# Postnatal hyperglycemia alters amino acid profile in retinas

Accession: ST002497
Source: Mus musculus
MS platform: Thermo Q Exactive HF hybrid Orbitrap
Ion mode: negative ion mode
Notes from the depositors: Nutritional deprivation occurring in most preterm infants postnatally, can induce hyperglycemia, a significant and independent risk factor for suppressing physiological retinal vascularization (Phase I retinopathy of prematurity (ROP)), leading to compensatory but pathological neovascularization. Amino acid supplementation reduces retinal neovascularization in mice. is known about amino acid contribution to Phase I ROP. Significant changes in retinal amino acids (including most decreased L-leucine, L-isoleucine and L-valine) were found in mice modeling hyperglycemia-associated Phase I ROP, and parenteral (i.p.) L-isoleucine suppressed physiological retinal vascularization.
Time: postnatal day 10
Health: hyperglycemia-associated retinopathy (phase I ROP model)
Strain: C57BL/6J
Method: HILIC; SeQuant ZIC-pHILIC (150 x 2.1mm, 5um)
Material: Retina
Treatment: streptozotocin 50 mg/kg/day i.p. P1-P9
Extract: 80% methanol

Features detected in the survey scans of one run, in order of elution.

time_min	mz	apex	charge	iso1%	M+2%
3.21	155.1178	2.3e4	-	-	-
3.21	184.9669	2.1e4	-	-	-
3.21	199.0251	1.7e4	-	-	-
3.23	145.0857	1.2e5	-	-	-
3.23	106.0202	8.1e4	-	-	-
3.23	279.0327	4.8e4	-	-	-
3.23	107.0152	3.0e4	-	-	-
3.23	369.2275	2.9e4	-	-	-
3.23	127.0752	2.7e4	-	-	-
3.25	207.0111	1.4e5	-	-	-
3.27	157.0857	1.4e5	-	-	-
3.27	182.0447	9.1e4	-	-	-
3.27	263.1494	4.9e4	-	-	-
3.30	112.9684	9.3e4	-	-	-
3.30	155.0701	9.2e4	-	-	-
3.30	113.0679	9.2e4	-	-	-
3.30	178.0221	6.9e4	-	-	-
3.30	112.9016	6.7e4	-	-	-
3.33	220.0330	1.0e5	-	-	-
3.33	226.2682	8.3e4	-	-	-
3.33	353.5459	7.7e4	-	-	-
3.33	157.1307	7.2e4	-	-	-
3.33	100.5636	5.4e4	-	-	-
3.33	461.7751	5.1e4	-	-	-
3.33	69.8360	5.0e4	-	-	-
3.33	199.0600	4.7e4	-	-	-
3.33	187.0000	4.6e4	-	-	-
3.33	248.9724	3.8e4	-	-	-
3.35	112.6538	8.8e4	-	-	-
3.35	113.3161	7.4e4	-	-	-
3.35	115.4430	7.2e4	-	-	-
3.35	905.0544	6.9e4	-	-	-
3.35	106.0199	5.9e4	-	-	-
3.35	133.8864	5.9e4	-	-	-
3.35	124.0002	5.5e4	-	-	-
3.38	80.0106	8.9e4	-	-	-
3.38	461.7686	8.4e4	-	-	-
3.38	353.5414	6.4e4	-	-	-
3.38	100.5638	4.8e4	-	-	-
3.40	112.6548	1.2e5	-	-	-
3.40	122.9663	1.0e5	-	-	-
3.40	628.5144	7.6e4	-	-	-
3.40	905.0710	7.1e4	-	-	-
3.40	279.3435	6.5e4	-	-	-
3.40	204.9121	4.5e4	-	-	-
3.42	222.8479	1.1e5	-	-	-
3.42	186.9981	6.4e4	-	-	-
3.42	78.2936	5.0e4	-	-	-
3.42	87.0074	4.2e4	-	-	-
3.44	166.9562	1.2e5	-	-	-
3.44	112.0505	1.2e5	-	-	-
3.44	115.0752	9.8e4	-	-	-
3.44	113.3145	9.1e4	-	-	-
3.44	112.6521	9.0e4	-	-	-
3.44	213.0548	5.0e4	-	-	-
3.44	199.1694	4.4e4	-	-	-
3.44	156.9419	4.2e4	-	-	-
3.44	69.8357	4.2e4	-	-	-
3.51	135.0438	1.2e5	-	-	-
3.51	794.5554	4.4e4	-	-	-
3.51	236.0920	4.2e4	-	-	-
3.51	250.0361	3.3e4	-	-	-
3.53	165.0545	7.6e4	-	-	-
3.53	235.9529	2.1e4	-	-	-
3.55	220.0641	3.6e4	-	-	-
3.55	134.0057	3.5e4	-	-	-
3.55	239.1395	2.2e4	-	-	-
3.57	91.0363	2.4e4	-	-	-
3.57	94.9957	1.6e4	-	-	-
3.60	228.9311	1.3e5	-	-	-
3.60	312.0109	3.1e4	-	-	-
3.60	180.0325	2.0e4	-	-	-
3.60	94.9629	1.9e4	-	-	-
3.60	146.9648	1.9e4	-	-	-
3.62	294.9031	5.1e4	-	-	-
3.62	272.0183	2.6e4	-	-	-
3.62	91.0051	2.4e4	-	-	-
3.62	216.0803	2.3e4	-	-	-
3.62	166.9768	1.9e4	-	-	-
3.64	160.0426	4.2e4	-	-	-
3.64	179.0105	2.3e4	-	-	-
3.64	119.0346	1.9e4	-	-	-
3.66	112.9632	1.4e5	-	-	-
3.66	105.9957	3.2e4	-	-	-
3.66	178.0533	1.8e4	-	-	-
3.68	74.9895	4.9e4	-	-	-
3.71	185.0822	2.7e4	-	-	-
3.71	164.0648	2.5e4	-	-	-
3.71	119.0350	2.0e4	-	-	-
3.71	188.0931	2.0e4	-	-	-
3.71	107.0554	1.7e4	-	-	-
3.71	143.0351	1.6e4	-	-	-
3.73	166.9773	3.7e4	-	-	-
3.73	106.0600	3.3e4	-	-	-
3.73	107.0150	1.9e4	-	-	-
3.75	91.0370	2.0e4	-	-	-
3.80	165.9390	2.8e4	-	-	-
3.82	209.0447	1.9e4	-	-	-
3.87	122.0347	1.4e5	1	5	-
3.87	185.0824	3.4e4	-	-	-
3.87	237.0886	2.8e4	-	-	-
3.87	239.1044	2.4e4	-	-	-
3.87	143.0351	1.8e4	-	-	-
3.87	155.0352	1.5e4	-	-	-
3.89	106.0200	5.6e4	-	-	-
3.89	94.9625	1.9e4	-	-	-
3.94	223.0730	2.0e4	-	-	-
3.94	192.0881	1.9e4	-	-	-
3.96	106.0594	5.9e4	-	-	-
3.96	188.9853	4.2e4	-	-	-
3.96	135.0300	3.5e4	-	-	-
3.96	119.0602	3.3e4	-	-	-
3.96	229.0836	3.3e4	-	-	-
3.96	203.0930	3.1e4	-	-	-
3.96	185.0824	2.7e4	-	-	-
3.96	108.0321	2.6e4	-	-	-
3.96	107.0549	2.2e4	-	-	-
3.96	188.0931	2.0e4	-	-	-
4.03	194.8677	3.5e4	-	-	-
4.03	196.8659	3.3e4	-	-	-
4.03	132.8666	3.2e4	-	-	-
4.03	203.8336	2.1e4	-	-	-
4.03	180.0148	2.0e4	-	-	-
4.03	359.0777	1.9e4	-	-	-
4.03	205.8316	1.6e4	-	-	-
4.05	128.0163	1.3e5	-	-	-
4.05	116.9332	1.2e5	-	-	-
4.05	98.9479	9.4e4	-	-	-
4.05	296.0819	7.4e4	-	-	-
4.05	107.9329	7.4e4	-	-	-
4.05	152.0375	3.6e4	-	-	-
4.05	100.9450	2.5e4	-	-	-
4.05	212.8340	1.7e4	-	-	-
4.08	106.0595	4.9e4	-	-	-
4.10	154.9974	4.1e4	-	-	-
4.12	106.0204	6.0e4	-	-	-
4.12	112.9630	3.3e4	-	-	-
4.14	214.0727	4.4e4	-	-	-
4.14	131.0201	4.2e4	-	-	-
4.14	127.0501	4.2e4	-	-	-
4.14	210.0777	4.1e4	-	-	-
4.14	252.0998	2.8e4	-	-	-
4.14	119.0351	1.9e4	-	-	-
4.14	143.0351	1.7e4	-	-	-
4.17	113.0063	3.2e4	-	-	-
4.17	220.9355	1.8e4	-	-	-
4.27	164.8989	6.8e4	-	-	-
4.27	184.9670	5.8e4	-	-	-
4.27	284.2672	1.9e4	-	-	-
4.27	276.9312	1.9e4	-	-	-
4.27	320.8951	1.8e4	-	-	-
4.27	206.9490	1.7e4	-	-	-
4.30	162.9018	1.3e5	-	-	-
4.30	149.0266	3.1e4	-	-	-
4.30	303.0570	1.8e4	-	-	-
4.30	271.0754	1.7e4	-	-	-
4.30	178.0499	1.7e4	-	-	-
4.32	119.0350	1.5e4	-	-	-
4.34	185.0823	2.6e4	-	-	-
4.34	119.0238	2.5e4	-	-	-
4.34	147.0300	1.6e4	-	-	-
4.34	107.0555	1.5e4	-	-	-
4.39	94.9963	1.7e4	-	-	-
4.41	263.0645	3.6e4	-	-	-
4.41	277.0592	2.7e4	-	-	-
4.45	191.0566	2.5e4	-	-	-
4.47	304.0782	1.2e5	1	14	-
4.47	106.0199	5.8e4	-	-	-
4.47	325.0649	2.6e4	-	-	-
4.47	285.0724	1.9e4	-	-	-
4.51	119.0349	1.8e4	-	-	-
4.51	147.0300	1.5e4	-	-	-
4.56	185.0824	3.0e4	-	-	-
4.58	212.0934	4.4e4	-	-	-
4.58	189.0884	2.7e4	-	-	-
4.58	107.0150	2.3e4	-	-	-
4.58	134.9719	2.3e4	-	-	-
4.58	258.9206	2.0e4	-	-	-
4.58	159.0301	1.8e4	-	-	-
4.58	147.0301	1.8e4	-	-	-
4.58	122.0711	1.8e4	-	-	-
4.58	226.0839	1.8e4	-	-	-
4.58	91.0051	1.7e4	-	-	-
4.60	158.0712	2.5e4	-	-	-
4.60	156.0555	2.2e4	-	-	-
4.60	238.0385	1.8e4	-	-	-
4.60	174.0220	1.7e4	-	-	-
4.62	207.0879	1.8e4	-	-	-
4.64	162.0774	5.9e4	-	-	-
4.64	243.0994	3.6e4	-	-	-
4.64	227.1044	2.2e4	-	-	-
4.64	139.0614	2.0e4	-	-	-
4.64	170.0462	1.9e4	-	-	-
4.64	187.0809	1.8e4	-	-	-
4.64	134.0586	1.7e4	-	-	-
4.66	173.0822	9.9e4	-	-	-
4.66	106.0591	5.9e4	-	-	-
4.66	106.0207	2.8e4	-	-	-
4.69	96.0555	6.4e4	-	-	-
4.69	135.0300	3.1e4	-	-	-
